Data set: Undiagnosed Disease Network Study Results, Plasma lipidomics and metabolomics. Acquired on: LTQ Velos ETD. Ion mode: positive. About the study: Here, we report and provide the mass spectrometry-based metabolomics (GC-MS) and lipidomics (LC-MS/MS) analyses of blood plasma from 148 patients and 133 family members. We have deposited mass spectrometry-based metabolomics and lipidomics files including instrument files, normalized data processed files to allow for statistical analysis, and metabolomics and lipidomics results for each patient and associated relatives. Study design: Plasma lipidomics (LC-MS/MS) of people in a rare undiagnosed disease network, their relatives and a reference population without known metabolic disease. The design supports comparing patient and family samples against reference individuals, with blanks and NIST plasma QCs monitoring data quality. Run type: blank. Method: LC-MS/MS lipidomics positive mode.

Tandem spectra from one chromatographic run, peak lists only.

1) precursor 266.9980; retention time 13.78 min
above 15% of base peak	266.9988
below 15%	250.9676 251.9750

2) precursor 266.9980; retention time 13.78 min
above 15% of base peak	123.0055 129.9513 149.0867 151.0883 169.0378 171.1907 176.0960 177.0013 179.0783 195.1022 197.0175 209.0555 231.1773 239.1900 249.2321 251.0165 252.7960 254.0547

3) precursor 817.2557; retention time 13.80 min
above 15% of base peak	324.2765 361.0350 459.1958 595.1807 774.5485 785.3003 800.6663 817.2549
below 15%	340.8636 576.9783 585.5896 647.2025 771.7089 799.2308

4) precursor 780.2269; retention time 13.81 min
above 15% of base peak	357.0558 373.0993 431.1182 447.0899 504.9948 506.0370 507.0433 744.4934 745.1638
below 15%	283.0176 355.0959 358.1740 359.0230 372.0037 432.0605 433.0585 449.0101 504.0507

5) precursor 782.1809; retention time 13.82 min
above 15% of base peak	747.0909

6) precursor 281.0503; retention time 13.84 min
above 15% of base peak	133.0824 149.1570 150.9188 165.0453 177.1917 182.1785 193.0079 205.1198 206.0813 206.9851 225.2708 234.1830 245.2121 263.0850 265.0304 267.0091 267.9376
below 15%	152.9890

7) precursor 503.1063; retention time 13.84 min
above 15% of base peak	147.0654 149.0446 221.0840 281.0506 299.0611 326.9653 341.0173 344.9755 415.0362
below 15%	167.0556 239.0945 359.0286

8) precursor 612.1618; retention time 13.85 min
above 15% of base peak	223.0635 281.0508 299.0612 355.0695
below 15%	207.0319 225.0425 266.9984 285.0093 297.0820

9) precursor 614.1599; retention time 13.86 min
above 15% of base peak	223.0636 225.0582 281.0508 282.0510 283.0482 299.0606 300.0629 301.0587 355.0693 356.0703 357.0672
below 15%	207.0318 224.0638 266.9990 268.9994 285.0085 287.0066 297.0804

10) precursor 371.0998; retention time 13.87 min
above 15% of base peak	266.9986 285.0093 355.0695
below 15%	149.0442 281.0500 299.0614 339.0381

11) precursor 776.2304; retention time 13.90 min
above 15% of base peak	223.0632 266.9987 281.0510 285.0092 299.0607 341.0168 355.0694 359.0282
below 15%	149.0439 207.0307 225.0433 371.1000 415.0374 429.0887 505.3217

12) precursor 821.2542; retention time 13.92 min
above 15% of base peak	450.9366 504.1202 537.3403 545.4571 591.5134 598.9645 615.4437 652.6227 703.0689 705.3770 711.3004 720.7004 733.9195 736.0197 737.0613 761.1598 778.1102 812.7280

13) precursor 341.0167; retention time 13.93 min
above 15% of base peak	209.1497 323.2765 324.9798 326.0311
below 15%	73.0430 97.0728 125.9761 127.0001 137.0582 179.1754 214.2558 225.1526 237.1013 241.0906 267.2986 285.3280 299.2998 324.2638

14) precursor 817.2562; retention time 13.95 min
above 15% of base peak	284.2154 307.3718 341.3809 372.1314 459.2820 579.7902 615.2917 671.7357 681.2698 717.4593 729.8389 732.2227 757.5845 773.4425 781.3949 799.4556 800.5056 801.1630

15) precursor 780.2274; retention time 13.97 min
above 15% of base peak	371.0522 373.0672 431.0251 432.0500 446.9378 449.0667 505.0276 505.9646 507.0170 744.1841 745.0418
below 15%	358.0145 433.0629 448.0467 503.9225 522.9807 743.1185 762.9812

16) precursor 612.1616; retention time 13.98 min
above 15% of base peak	223.0634 281.0507 299.0611 355.0693
below 15%	207.0319 225.0426 266.9987 285.0093 297.0819

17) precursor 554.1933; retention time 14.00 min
above 15% of base peak	371.1166 372.1778 373.0428 447.0708
below 15%	221.0266 357.0739 445.2036 446.2707 537.2261

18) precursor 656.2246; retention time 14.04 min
above 15% of base peak	281.0501 285.0094 299.0603 341.0171 355.0696
below 15%	149.0454 221.0840 223.0636 225.0424 248.9794 251.0956 266.9976 328.8343 359.0294 429.0891 530.6489 583.1194 614.4113

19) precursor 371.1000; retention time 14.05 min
above 15% of base peak	266.9987 285.0093 355.0694
below 15%	149.0444 268.9783 281.0509 299.0610 339.0384

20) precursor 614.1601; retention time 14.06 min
above 15% of base peak	223.0635 225.0590 281.0510 282.0515 283.0483 299.0603 301.0583 355.0696 356.0707 357.0672
below 15%	207.0311 224.0633 227.0388 285.0091 287.0076 297.0819 300.0627 596.3995

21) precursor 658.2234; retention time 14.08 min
above 15% of base peak	354.9790 356.9517 373.0511 447.0634 595.0156
below 15%	223.0032 224.9559 355.9825 370.9897 372.1656 445.0287 446.2389 579.0720 593.4868 594.3390 623.2192 640.6760 641.4301

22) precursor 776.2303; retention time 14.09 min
above 15% of base peak	223.0629 266.9977 281.0506 285.0084 299.0610 341.0175 355.0693 359.0293 429.0885
below 15%	149.0450 174.9942 196.1084 208.0966 225.0449 259.9382 475.8818 500.0781 671.6713

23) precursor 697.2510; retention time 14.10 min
above 15% of base peak	309.0883 387.3064 489.2032 561.0538 567.3131 602.1257 611.9631 613.0804 623.1086 634.1663 637.0624 678.6104 679.4659 680.4324
below 15%	536.8926 577.2908 579.1681 653.1957

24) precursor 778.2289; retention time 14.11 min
above 15% of base peak	371.0606 373.0864 431.0743 447.0596 503.1182 504.0864 505.1848 521.1275 742.3893 743.1453
below 15%	281.0188 283.0110 372.1135 429.1097 430.0188 445.1005 446.0892 741.2402

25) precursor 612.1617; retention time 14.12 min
above 15% of base peak	223.0634 225.0427 281.0507 299.0611 355.0692
below 15%	207.0319 266.9986 285.0092 297.0819

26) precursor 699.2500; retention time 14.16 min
above 15% of base peak	319.0382 364.9386 385.0958 433.2249 493.5083 548.9580 613.9636 614.9479 617.2297 619.3848 620.5997 632.9662 639.3605 662.7849 665.5490 680.6080 681.5408 682.5755

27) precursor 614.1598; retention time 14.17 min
above 15% of base peak	223.0633 224.0637 225.0574 281.0509 282.0507 283.0478 299.0605 301.0586 355.0691 356.0696 357.0670
below 15%	145.0748 200.9879 285.0131 287.0099 297.0828 300.0621 491.4344

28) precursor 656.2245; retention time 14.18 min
above 15% of base peak	281.0518 355.0692
below 15%	112.1352 181.8097 186.9128 188.1162 223.0632 251.0969 267.0007 285.0092 299.0602 333.1230 341.0154 359.0310 409.7599 432.9814 461.4278

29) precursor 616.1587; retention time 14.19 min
above 15% of base peak	223.0627 224.0638 225.0593 226.0598 227.0406 281.0515 282.0504 283.0482 284.0504 301.0587 302.0578 355.0681 356.0695 357.0672 358.0668 359.0645
below 15%	285.0442 299.0580

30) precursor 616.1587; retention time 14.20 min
above 15% of base peak	299.0034 598.2211 599.0261
below 15%	280.9867 281.9905 282.9835 284.0486 284.9766 297.0829 298.0706 300.0279 301.0103 356.9953 358.0620 359.0619 373.0942 375.0632 607.0596
